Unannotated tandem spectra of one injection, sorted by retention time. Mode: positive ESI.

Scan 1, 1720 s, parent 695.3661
686.6162 100
311.3351 57
677.9661 46
684.0277 41
386.9872 28
407.3098 28
416.1832 27
358.1326 25
445.4252 25
619.5430 22
241.7292 21
678.6589 20
290.9865 20
639.4048 19
561.1810 17
233.2534 17
262.8892 15
271.0375 15
175.0581 15
648.4942 14
291.8577 14
474.2406 12
532.5730 12
350.3361 12
637.4654 11
354.2940 11
408.4237 11
609.6263 9

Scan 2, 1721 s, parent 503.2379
377.0952 100
321.0317 54
503.2368 46
147.0220 13
433.1583 12
447.1737 8
165.0329 5
117.0112 4
210.1624 3
241.0651 2
347.0835 2

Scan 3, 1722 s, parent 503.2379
433.1532 100
377.0591 99
447.1571 27
377.6887 5

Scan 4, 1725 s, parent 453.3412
233.1922 100
223.0541 89
407.3346 70
217.1608 61
177.1655 28
453.3412 27
241.0647 26
189.1656 23
397.0641 22
435.3304 21
193.1606 15
175.1497 14
389.3238 13
203.1814 12
163.1497 11
187.1499 11
231.1765 11
215.1814 10
159.0822 9
201.1656 8
149.1339 8
173.1343 7
219.1767 6
235.1716 6
279.1172 5
133.1028 5
95.0865 5
149.0974 4

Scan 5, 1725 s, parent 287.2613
177.0693 100
224.9686 11
160.9783 9
125.0010 6
98.9850 5
222.9691 4
237.8006 3
152.1962 3
114.0787 2
252.1949 2

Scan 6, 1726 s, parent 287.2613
269.2521 100
177.1243 29
231.1906 6
187.1574 5
245.1972 5
185.2220 4
189.1742 4
217.2385 4
203.2338 4
225.0255 4
205.2090 4
178.0546 4
229.2133 3
241.2563 3
227.2403 3
250.9742 3
207.1872 3
161.1594 3
157.1149 2
213.1087 2
163.0461 2
149.1588 2

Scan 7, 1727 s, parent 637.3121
581.2494 100
525.1857 31
637.3124 17
393.0906 15
337.0271 5
469.1225 3

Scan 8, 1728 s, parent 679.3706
461.1270 100
634.4026 21
505.5388 18
661.6136 17
337.2770 16
336.2763 12
319.3231 12
366.3350 11
318.2766 10
491.4044 8
365.3956 8
621.4485 8
647.4785 7
662.4943 7
194.1118 6
294.1874 6
338.2408 6
623.2886 6
589.3677 5
339.3408 5
481.3758 4
631.8508 4
247.2104 4
180.1167 3
312.1819 3
670.6356 3
363.3656 3
545.4570 3

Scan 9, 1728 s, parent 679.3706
461.1689 100
634.3992 19
647.3666 16
336.1636 15
319.1835 15
661.4136 11
621.4311 10
318.2766 9
337.2790 9
494.3989 7
662.5665 7
623.3220 6
633.5778 6
366.3883 6
402.3182 5
365.3451 5
293.1489 5
508.4883 5
462.1231 4
308.0107 4
332.1399 4
491.4618 4
184.0553 4
505.5189 4
184.9542 3
176.0816 3
631.5169 3
383.0657 3

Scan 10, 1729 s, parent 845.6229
829.7338 100
828.3663 82
283.3166 36
836.0562 31
574.4990 31
827.3738 29
789.1575 25
548.5940 25
659.2412 23
592.3367 21
527.9300 19
810.7565 18
813.1750 18
785.4305 18
291.2797 17
588.3982 17
760.5409 16
778.6329 15
782.6196 15
639.4231 14
559.4890 14
476.2885 13
321.8002 12
377.2519 12
790.9459 11
815.2809 11
604.7651 11
710.1609 11

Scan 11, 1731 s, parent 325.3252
95.0866 100
109.1024 85
97.1022 78
123.1182 63
135.1185 39
111.1181 38
121.1025 31
235.2078 30
217.1982 29
253.2188 25
137.1345 21
151.1495 21
147.1185 17
177.1664 17
107.0867 16
153.1276 15
133.1024 15
289.2912 13
249.0686 13
149.1331 13
163.1499 12
99.0806 9
299.9223 9
124.9381 9
134.9115 9
145.9286 9
275.3281 8

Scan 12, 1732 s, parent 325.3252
253.1711 100
235.1888 91
307.2877 72
217.1576 59
289.3104 47
280.1955 37
165.1541 16
179.1303 16
151.1060 14
269.0429 13
137.1507 13
111.1416 12
169.1716 11
219.2764 11
123.1011 9
171.1437 8
193.1830 7
139.0718 6
211.1752 5
271.2193 5
197.1546 5
95.1261 5
293.1882 5
308.1922 5
109.1371 5
153.1496 4
83.0776 4
225.2002 4

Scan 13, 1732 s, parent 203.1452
147.1305 100
133.0389 67
161.1421 55
119.1031 51
121.1154 30
175.1355 27
135.1242 10
143.1230 10
185.2190 9
145.1305 8
186.1899 7
91.1211 7
188.0960 6
113.1405 4
159.2042 4
171.1355 4
187.2069 4
107.0419 3
192.9511 3
83.0860 2

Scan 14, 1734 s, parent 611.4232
499.2452 100
555.3079 17
443.1824 15
356.0734 4
355.0729 3

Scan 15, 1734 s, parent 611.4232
555.3491 100
499.3020 10
356.0452 7
355.1005 6
593.5284 3

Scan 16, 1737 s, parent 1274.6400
637.3490 100
638.3618 96
582.3463 42
581.2554 38
525.2089 14
526.2970 8
639.2618 4
469.1282 4

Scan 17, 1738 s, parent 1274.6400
637.3701 100
638.4104 95
581.2983 38
582.3728 30
525.3455 16
526.3091 14
469.2119 4
337.0905 2
1060.7151 2

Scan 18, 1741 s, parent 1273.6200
637.3025 100
581.2680 42
525.1476 14
469.1241 3

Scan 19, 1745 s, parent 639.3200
583.2549 100
582.2521 34
527.1917 27
639.3185 22
526.1893 14
394.0941 8
395.0959 7
393.0905 5
337.0268 3
338.0296 3
525.1885 2
581.2473 2
471.1275 2

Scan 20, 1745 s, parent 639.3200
582.4270 100
583.3046 92
581.4100 11
526.2507 4
584.0530 3
527.2760 3

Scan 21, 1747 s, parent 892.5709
581.2490 100
637.3114 43
525.1864 16
256.2664 13
283.2661 7
284.2688 6
393.0910 4

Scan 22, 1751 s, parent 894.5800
639.3483 100
638.3542 80
637.3694 21
582.3881 4
640.3145 3
877.5913 2

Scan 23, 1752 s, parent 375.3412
319.0950 100
359.3455 32
357.3245 8
263.1705 3
320.0476 3
243.0988 3
329.2135 2

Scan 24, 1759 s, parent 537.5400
282.2633 100
256.2787 44
281.2860 12
282.8835 5
280.2643 5
519.9163 4
257.2469 3
265.2614 3

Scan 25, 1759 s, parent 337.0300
337.0274 100
163.0174 15
151.0172 10
175.0175 10
227.0495 9
141.0716 5
159.0824 4
181.0281 3
239.0496 3
169.0780 2
98.9854 2
254.9848 2
187.0176 2
257.0605 1
307.0167 1
221.0388 1
236.9740 1
129.0714 1
133.0064 1
185.0019 1
211.0542 1
209.0386 1
131.0870 1

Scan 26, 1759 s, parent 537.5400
282.2499 100
256.2488 44
281.2623 12
280.2678 6
257.1725 3
519.5378 3
520.2478 2

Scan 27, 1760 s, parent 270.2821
158.1415 100
215.1833 53
216.1744 27
253.2778 10
252.2159 7
198.1777 5
195.2247 4
196.2216 3
158.9430 2

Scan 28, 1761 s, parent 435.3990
171.1212 100
418.3805 78
154.0955 43
417.4802 6
400.3944 3
109.1061 2

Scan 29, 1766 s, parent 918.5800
637.3580 100
638.3466 65
639.3552 63
581.4354 8
280.2907 5
583.3898 3
582.4144 3
281.3077 3
640.1223 2

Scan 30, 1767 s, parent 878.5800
623.3863 100
622.4441 71
621.5360 18
579.6327 14
578.6548 13
605.5608 8
860.7167 8
577.9512 8
861.6667 7
607.7875 5
708.3231 5
757.0243 5
566.3636 4
856.0432 4
750.7690 4
492.3428 4
558.8536 3
808.2906 3
822.4827 3
527.4204 3
280.7541 3
567.2891 3
737.8633 3
405.4724 3
633.6722 3
836.6522 3
471.9240 3
854.7233 3

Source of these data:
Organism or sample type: Mus musculus
Acquired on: LTQ Orbitrap Velos
Preparation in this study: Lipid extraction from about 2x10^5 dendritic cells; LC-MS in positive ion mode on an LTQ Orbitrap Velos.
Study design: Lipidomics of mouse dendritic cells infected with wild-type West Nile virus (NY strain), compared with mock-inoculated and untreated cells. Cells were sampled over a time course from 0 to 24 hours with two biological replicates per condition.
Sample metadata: material: dendritic cells; treatment: untreated; method: lipidomics, positive mode, LTQ Orbitrap Velos; time: 0 h
Title: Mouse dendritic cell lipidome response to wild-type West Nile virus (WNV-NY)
